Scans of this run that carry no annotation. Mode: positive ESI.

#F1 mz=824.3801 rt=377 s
mz;Int.
212.103;176
217.082;100
229.155;1000
230.156;132
239.176;76
244.127;57
275.102;53
288.117;122
332.158;41
343.198;75
344.181;181
348.152;42
358.138;55
376.149;128
377.150;48
423.226;44
427.166;43
440.249;525
441.252;162
445.171;65
452.179;98
473.165;174
474.165;52
483.300;86
491.176;641
492.178;148
516.204;64
534.215;251
535.217;60
562.212;318
563.217;162
588.302;130
619.300;52
629.293;62
647.302;126
648.305;45

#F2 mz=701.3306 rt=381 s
mz;Int.
120.081;49
133.087;249
177.112;98
183.148;102
184.108;51
187.107;57
211.140;56
212.102;287
215.140;64
217.079;50
217.134;48
227.063;84
229.153;1000
230.114;107
230.157;195
244.128;133
245.076;208
245.112;62
288.118;123
309.144;51
316.111;330
326.171;85
341.176;56
343.198;95
344.179;65
396.177;102
440.253;210
455.263;66
517.205;56
534.220;255
583.324;51
619.322;75
629.257;50
644.020;71
647.294;106
648.301;79

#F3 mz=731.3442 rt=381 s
mz;Int.
133.085;84
167.081;66
177.114;72
183.153;62
197.126;59
199.108;129
200.140;112
203.104;61
211.142;78
212.101;167
217.127;58
227.103;112
229.155;1000
230.114;74
230.160;162
231.161;66
244.131;108
245.113;361
246.119;58
263.143;62
305.094;121
326.206;58
343.197;81
344.183;218
376.141;118
406.199;59
437.203;129
440.248;409
441.254;132
534.219;126
535.218;81
583.325;262
605.254;74
638.342;68
647.307;85
728.278;67

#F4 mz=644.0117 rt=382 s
mz;Int.
120.080;41
133.084;112
136.078;51
167.080;643
168.086;64
177.113;86
185.055;72
191.125;44
195.076;1000
196.078;60
202.084;43
211.148;95
215.140;63
229.153;166
230.114;42
230.154;46
243.115;61
244.093;96
244.129;137
245.074;59
262.101;313
284.121;45
326.208;55
353.159;221
354.165;78
363.147;49
381.156;163
382.163;62
468.181;41
496.178;117
611.272;56
641.232;162
641.289;97
642.235;114
642.301;51
644.018;125

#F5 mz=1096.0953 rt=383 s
mz;Int.
203.104;54
215.142;103
244.130;53
245.115;104
308.194;74
344.180;1000
345.187;200
365.219;64
384.239;59
409.263;62
440.254;57
472.241;83
473.248;65
537.302;74
583.329;114
585.337;51
619.333;86
620.354;56
625.335;62
626.331;58
638.347;121
639.345;108
640.279;52
641.337;52
664.221;54
747.386;56
753.399;76
827.426;65
848.441;138
926.527;61
927.492;99
928.492;70
948.482;158
949.491;92
991.048;64
1096.084;55

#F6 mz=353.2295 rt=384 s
mz;Int.
108.091;52
109.066;44
120.083;104
121.085;53
124.090;55
131.092;72
133.066;46
141.090;52
143.088;86
154.158;44
160.110;48
169.101;71
177.105;44
182.122;46
190.961;53
192.101;79
194.084;46
194.137;44
199.071;46
202.110;44
211.115;52
211.141;65
237.123;67
242.177;48
254.128;44
269.185;44
308.052;50
308.685;46
326.209;45
353.229;1000

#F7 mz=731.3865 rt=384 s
mz;Int.
169.134;68
197.129;98
200.141;58
209.093;59
211.142;60
212.106;153
227.100;130
229.156;626
230.117;57
230.159;94
244.130;145
245.113;1000
246.114;183
268.205;67
296.200;81
305.098;83
338.131;137
343.198;75
344.181;76
384.217;58
395.265;74
406.193;89
409.209;152
437.201;237
438.196;61
440.251;212
441.249;106
455.254;105
508.272;139
534.217;145
536.272;208
537.272;98
560.237;57
583.328;269
584.327;145
635.334;98

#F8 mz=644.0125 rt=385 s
mz;Int.
120.081;97
130.052;141
136.074;108
147.075;266
159.098;88
167.081;1000
168.084;136
171.112;102
183.151;170
187.111;107
195.076;746
196.082;95
227.106;145
229.154;690
230.151;104
244.131;175
260.129;88
262.104;228
267.160;115
277.214;95
289.131;206
300.158;103
315.137;86
317.129;99
337.221;111
339.196;90
353.156;131
353.234;106
364.134;90
381.155;168
382.162;109
498.169;134
641.223;469
642.230;140
642.282;136
644.016;195

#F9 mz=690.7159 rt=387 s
mz;Int.
120.082;74
133.086;99
177.113;68
183.115;52
195.112;75
209.092;52
211.108;48
212.103;102
227.066;230
229.154;445
230.155;79
244.127;62
245.113;1000
246.116;95
298.104;104
308.164;53
308.199;51
314.184;60
342.184;135
343.192;52
355.167;56
406.195;284
409.244;57
427.267;54
440.255;92
455.264;116
456.266;53
467.271;48
472.291;75
534.218;73
537.314;44
583.324;334
584.325;124
638.348;133
639.354;47
647.300;44

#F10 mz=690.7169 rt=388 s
mz;Int.
133.084;133
147.102;74
177.112;86
183.115;101
185.091;76
211.151;59
212.101;84
217.129;77
227.066;315
227.098;55
229.154;610
230.157;120
245.113;1000
246.115;65
296.197;57
298.104;120
308.191;54
309.151;60
342.181;141
343.193;70
358.212;58
406.195;239
409.250;54
427.268;55
440.250;142
441.252;73
455.263;137
464.172;54
472.289;61
486.270;87
534.218;142
555.332;83
583.320;237
584.331;79
638.352;135
639.358;58

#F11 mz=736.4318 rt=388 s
mz;Int.
133.087;41
177.110;35
229.154;76
244.131;75
245.110;31
307.125;172
406.194;1000
407.197;149
408.202;52

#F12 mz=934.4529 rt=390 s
mz;Int.
212.104;31
229.156;64
245.118;32
283.109;36
307.127;65
344.184;35
406.195;1000
407.197;236
428.214;41
533.233;63
547.276;39
548.262;40
551.248;244
552.251;80

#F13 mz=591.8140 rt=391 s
mz;Int.
116.071;80
133.062;111
133.085;271
152.061;53
154.122;176
155.080;53
177.113;119
182.114;145
183.148;72
211.144;106
212.105;57
213.086;128
217.117;57
217.133;74
219.137;56
227.104;60
229.153;100
230.115;1000
231.118;105
232.116;93
236.157;53
244.123;83
245.129;156
263.137;57
312.196;75
317.185;159
326.204;112
337.225;220
345.182;244
365.221;59
366.170;144
399.202;189
561.306;54
581.340;61
583.325;65
589.297;108

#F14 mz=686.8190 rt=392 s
mz;Int.
129.090;44
131.069;50
133.085;191
147.070;47
155.085;41
167.084;83
177.112;144
183.151;73
185.088;58
191.123;58
195.113;73
199.096;67
212.101;175
215.135;109
229.155;1000
230.155;40
244.127;128
245.114;77
309.151;41
312.121;43
326.204;57
342.192;55
384.135;74
390.196;41
406.190;50
411.191;62
440.249;181
453.165;84
471.182;48
534.217;108
579.362;42
600.230;77
601.225;43
622.034;51
647.307;83
648.299;51

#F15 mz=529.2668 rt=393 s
mz;Int.
101.061;47
120.082;69
130.066;94
131.090;52
133.048;35
133.085;117
141.100;47
172.010;39
173.115;46
180.107;51
205.105;45
215.139;52
217.130;103
227.118;710
227.172;38
228.121;101
229.156;228
235.101;51
235.149;40
244.128;52
245.131;61
246.127;52
251.138;39
255.113;1000
256.115;193
283.110;216
284.125;59
298.142;37
310.162;43
321.142;41
342.183;43
358.694;36
373.221;58
380.154;67
434.221;99
511.239;40

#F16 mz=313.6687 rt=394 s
mz;Int.
102.089;35
116.072;197
178.063;159
188.047;47
200.162;64
205.070;127
206.055;303
273.134;1000
274.136;157
301.132;91

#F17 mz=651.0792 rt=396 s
mz;Int.
133.085;716
134.092;114
144.076;81
147.074;103
147.101;178
166.090;78
171.082;81
175.105;89
177.110;274
183.110;82
186.111;95
188.105;79
191.125;175
195.114;132
197.132;107
214.117;79
217.109;107
221.133;144
229.154;233
230.111;255
235.158;178
244.128;1000
245.130;187
263.136;102
279.180;113
283.180;93
309.180;119
316.185;145
326.203;101
365.187;82
391.231;83
440.251;83
553.319;121
641.392;78
648.313;889
649.316;405

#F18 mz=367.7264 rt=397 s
mz;Int.
112.117;31
130.051;97
147.075;97
154.123;1000
155.128;127
168.142;32
169.133;81
182.117;565
183.120;103
198.125;30
227.101;187
244.128;269
267.207;353
295.202;405
296.201;96

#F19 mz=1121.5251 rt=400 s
mz;Int.
183.147;24
211.139;24
215.139;19
229.155;35
231.112;33
245.108;33
326.203;28
337.218;32
338.220;20
344.181;82
365.217;27
383.224;20
425.205;30
440.250;30
455.267;27
487.211;21
531.271;23
531.303;24
583.325;74
584.323;24
593.306;26
594.318;46
595.329;37
612.259;23
616.309;29
638.353;37
639.318;20
781.461;59
782.465;29
861.417;21
926.498;44
1007.479;20
1104.500;61
1105.500;39
1119.537;21
1121.526;1000

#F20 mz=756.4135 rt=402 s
mz;Int.
129.102;446
133.086;767
147.106;250
173.124;205
176.038;1000
177.115;595
187.145;182
199.181;278
200.102;342
201.125;431
215.139;294
219.078;374
221.136;195
227.103;202
229.062;238
229.119;463
229.153;318
230.113;214
240.148;184
244.095;217
244.130;314
245.111;224
247.074;723
264.100;332
284.162;277
286.138;350
311.137;212
315.128;204
326.207;176
344.180;901
347.139;172
375.134;317
472.149;347
473.130;181
490.160;725
603.243;277

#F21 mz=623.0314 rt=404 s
mz;Int.
133.085;45
289.943;51
331.952;99
351.957;85
353.954;42
373.963;37
393.969;176
395.964;44
413.976;136
415.973;128
455.988;194
457.983;61
475.994;200
477.989;333
478.989;41
540.005;959
541.009;108
558.014;305
559.014;40
623.030;1000

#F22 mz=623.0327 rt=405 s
mz;Int.
133.085;58
289.943;82
329.959;41
331.952;130
333.949;39
351.961;91
352.944;38
353.953;44
393.970;225
395.966;47
413.978;115
415.971;126
455.987;196
457.986;64
475.994;234
477.989;394
478.987;36
540.005;1000
541.006;116
558.015;340
559.015;48
623.030;977

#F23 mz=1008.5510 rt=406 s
mz;Int.
176.034;191
177.118;127
186.077;146
204.086;178
219.081;120
229.153;205
244.128;261
245.115;755
246.128;109
247.071;280
264.099;258
274.093;919
275.094;127
292.102;356
315.130;148
342.182;123
344.178;373
357.127;123
375.138;151
376.190;110
377.130;104
383.227;193
440.254;151
441.239;107
455.122;107
472.137;144
490.162;1000
491.163;205
495.189;122
577.248;100
583.321;242
603.241;687
716.328;131
827.440;131
1006.480;163
1008.545;391

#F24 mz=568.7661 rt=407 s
mz;Int.
133.086;434
141.104;114
147.101;81
153.102;58
155.084;131
169.096;154
173.121;80
177.111;217
186.124;1000
187.127;167
191.130;141
201.122;315
202.121;86
209.131;119
214.119;154
215.121;54
229.118;70
230.112;106
235.156;54
243.137;90
244.130;58
256.128;95
266.146;75
284.122;550
285.127;138
299.099;57
300.152;79
312.156;265
313.158;56
330.169;109
360.186;67
369.216;223
397.207;427
398.208;123
429.233;125
496.284;123

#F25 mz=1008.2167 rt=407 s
mz;Int.
133.086;118
176.040;123
200.102;84
204.085;123
215.138;82
217.118;86
229.157;130
230.112;127
244.129;147
245.115;344
247.077;96
264.096;89
274.094;629
292.101;213
315.138;110
341.183;80
344.185;170
375.136;168
383.227;89
472.172;147
473.141;115
490.158;1000
491.164;136
495.182;102
561.274;92
575.251;188
576.250;120
583.318;203
603.242;429
604.243;105
674.362;78
680.288;81
716.329;183
999.486;107
1005.459;78
1008.216;146

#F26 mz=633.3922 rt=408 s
mz;Int.
102.068;145
115.077;136
131.072;124
131.088;145
133.086;1000
134.090;111
147.102;208
173.100;132
175.097;94
175.122;93
177.112;651
180.113;110
186.111;122
187.110;106
191.127;309
199.092;185
202.118;231
209.127;99
215.131;94
221.138;387
229.157;122
230.113;124
235.159;116
243.119;191
244.127;127
245.114;114
265.162;135
297.191;118
311.206;137
331.170;104
397.210;100
451.245;108
509.296;143
553.315;148
597.348;129
631.307;104

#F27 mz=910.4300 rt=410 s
mz;Int.
127.089;8
129.100;10
199.117;8
212.107;10
229.154;27
230.115;21
244.130;11
245.115;22
276.131;8
292.124;9
326.176;9
326.207;8
342.180;10
344.176;10
360.189;9
381.187;9
383.225;28
384.235;9
396.234;8
405.209;29
457.226;10
471.216;8
490.165;12
534.225;8
536.255;9
537.239;9
552.283;8
622.029;22
623.024;8
649.326;27
650.332;13
700.296;11
797.344;94
798.352;60
799.351;20
910.429;1000

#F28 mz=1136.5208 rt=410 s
mz;Int.
244.134;107
245.116;133
284.122;87
344.186;145
369.215;92
393.165;94
397.211;397
398.209;90
426.269;78
468.283;121
496.273;340
497.238;82
583.325;73
593.295;69
610.320;243
611.328;195
625.314;218
640.292;74
641.288;102
672.342;69
681.392;75
692.353;68
709.385;137
710.389;142
825.435;495
826.441;325
827.423;102
838.424;147
923.409;902
924.412;325
925.411;191
1020.518;66
1038.539;173
1039.540;105
1134.490;68
1136.521;1000

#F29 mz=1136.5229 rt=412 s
mz;Int.
186.125;83
214.115;86
244.131;118
245.114;96
284.127;412
344.184;179
397.207;418
398.217;153
399.215;94
428.151;90
468.283;104
496.275;200
497.284;130
583.331;97
610.323;273
611.321;79
625.317;176
640.292;92
641.304;82
673.359;81
709.393;347
710.387;162
779.354;147
780.366;99
791.443;80
825.433;562
826.435;295
838.425;128
907.451;82
923.414;1000
924.413;461
925.425;100
1038.546;346
1039.558;157
1134.611;103
1136.516;978

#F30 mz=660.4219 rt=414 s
mz;Int.
129.091;44
131.071;41
133.085;363
134.089;33
146.092;33
147.100;54
165.104;36
173.097;30
173.120;32
177.112;249
180.106;34
191.128;92
199.094;54
205.144;31
211.143;33
221.138;34
229.152;34
235.153;48
245.113;1000
246.115;108
247.118;30
267.133;271
268.137;38
414.204;51

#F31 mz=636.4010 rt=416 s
mz;Int.
103.077;71
115.077;100
116.073;84
124.077;73
129.091;215
131.072;122
133.086;1000
146.094;94
147.100;94
153.103;108
173.116;77
177.112;604
178.117;102
188.104;94
189.111;84
191.127;286
199.091;110
202.118;81
219.145;89
221.138;127
230.118;72
233.129;148
235.153;215
261.122;154
261.160;105
283.169;71
311.208;78
359.202;81
377.210;70
407.223;104
421.236;101
493.292;88
509.295;97
523.310;92
581.350;70
611.356;108

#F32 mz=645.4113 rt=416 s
mz;Int.
101.062;290
117.090;96
129.090;200
133.085;1000
146.091;170
147.100;177
151.086;84
159.101;85
170.059;70
173.096;76
173.117;186
175.117;87
177.113;525
178.113;81
187.121;77
191.132;100
195.126;70
197.128;77
199.099;90
202.122;118
217.137;70
221.136;125
229.150;92
230.114;98
249.177;69
283.171;74
333.193;81
341.218;71
344.182;75
389.212;99
403.243;80
433.234;123
465.266;89
597.340;95
611.363;82
625.370;75

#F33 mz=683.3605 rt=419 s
mz;Int.
133.087;63
177.113;63
213.087;89
230.114;1000
231.118;102
327.190;48
355.185;117

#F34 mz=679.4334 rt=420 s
mz;Int.
101.061;50
116.081;38
124.082;53
129.092;61
133.086;505
134.090;47
147.100;99
153.102;57
158.092;45
173.117;86
175.095;74
177.113;317
182.120;40
187.116;52
191.128;92
192.131;40
199.095;72
205.143;39
209.129;43
213.085;45
221.137;73
229.155;62
230.113;1000
235.154;64
239.146;37
244.130;55
249.168;40
257.136;35
279.183;40
327.194;55
355.183;123
454.258;48
465.262;37
509.292;42
523.310;44
553.322;46

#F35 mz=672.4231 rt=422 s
mz;Int.
103.072;104
129.090;158
131.089;249
133.086;1000
146.095;134
147.100;228
158.093;286
168.106;114
173.099;174
177.111;874
178.115;112
180.107;96
182.123;194
187.114;166
188.103;133
191.128;334
202.118;128
205.143;110
215.128;129
221.137;215
229.155;119
231.138;97
235.152;130
244.128;122
245.119;97
257.131;128
260.164;101
265.165;160
271.157;95
283.171;100
311.202;96
421.240;107
553.317;118
625.367;121
639.394;99
655.390;108

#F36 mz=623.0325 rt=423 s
mz;Int.
125.992;49
133.086;104
177.113;65
204.974;39
269.937;49
287.949;41
289.945;80
290.927;67
291.940;35
331.954;150
351.961;100
352.945;38
353.957;42
373.966;43
393.973;229
395.966;49
413.978;166
414.974;39
415.974;151
455.990;217
457.984;38
475.995;235
476.999;33
477.992;450
478.991;56
540.008;1000
541.011;116
558.019;364
559.021;39
623.034;905

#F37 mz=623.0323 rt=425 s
mz;Int.
125.991;37
133.086;66
177.111;51
269.938;51
287.951;40
289.945;50
291.940;49
329.958;59
331.954;120
333.950;38
349.964;35
351.959;83
353.956;59
393.971;185
395.966;39
413.976;148
415.973;115
455.987;198
457.980;71
475.994;227
477.989;396
478.988;51
540.006;1000
541.009;117
558.019;311
559.018;36
623.031;927

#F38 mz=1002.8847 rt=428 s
mz;Int.
133.091;80
138.103;78
200.100;134
215.136;81
228.177;79
229.154;169
231.078;260
244.096;262
245.115;331
248.109;289
251.088;78
298.111;106
341.127;83
344.184;108
359.134;186
376.183;92
383.232;250
440.249;119
456.162;131
457.144;280
474.166;1000
475.168;330
476.167;155
510.290;104
511.320;80
559.253;207
576.184;108
583.316;194
587.252;430
588.251;153
590.252;95
700.345;227
701.335;121
810.544;162
999.481;96
1002.890;182

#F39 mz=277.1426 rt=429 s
mz;Int.
102.052;47
106.082;86
108.044;45
116.018;45
118.066;106
129.071;63
131.084;62
131.992;45
154.079;51
168.079;70
184.078;128
185.074;76
191.087;45
202.091;70
203.170;48
204.092;49
205.075;1000
206.076;88
212.096;53
214.108;74
219.059;74
231.027;48
233.071;847
251.081;233
261.070;67
277.139;182

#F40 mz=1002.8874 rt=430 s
mz;Int.
103.124;76
133.085;115
177.116;122
191.128;166
194.120;69
200.101;146
229.152;156
230.120;69
231.081;378
235.148;128
244.094;151
244.126;99
245.115;156
248.102;137
274.090;115
275.203;92
315.133;113
341.129;96
344.180;145
357.172;70
359.145;97
383.233;208
456.156;127
457.138;129
474.165;1000
475.161;289
523.331;89
559.252;166
560.263;70
576.201;115
587.248;603
588.252;246
589.254;144
700.334;232
999.433;85
1002.891;143

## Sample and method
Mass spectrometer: maXis
Medium: BHI with XAD16
Method: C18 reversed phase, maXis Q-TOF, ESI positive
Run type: medium control
Extract: methanol-water (4:1)
Title: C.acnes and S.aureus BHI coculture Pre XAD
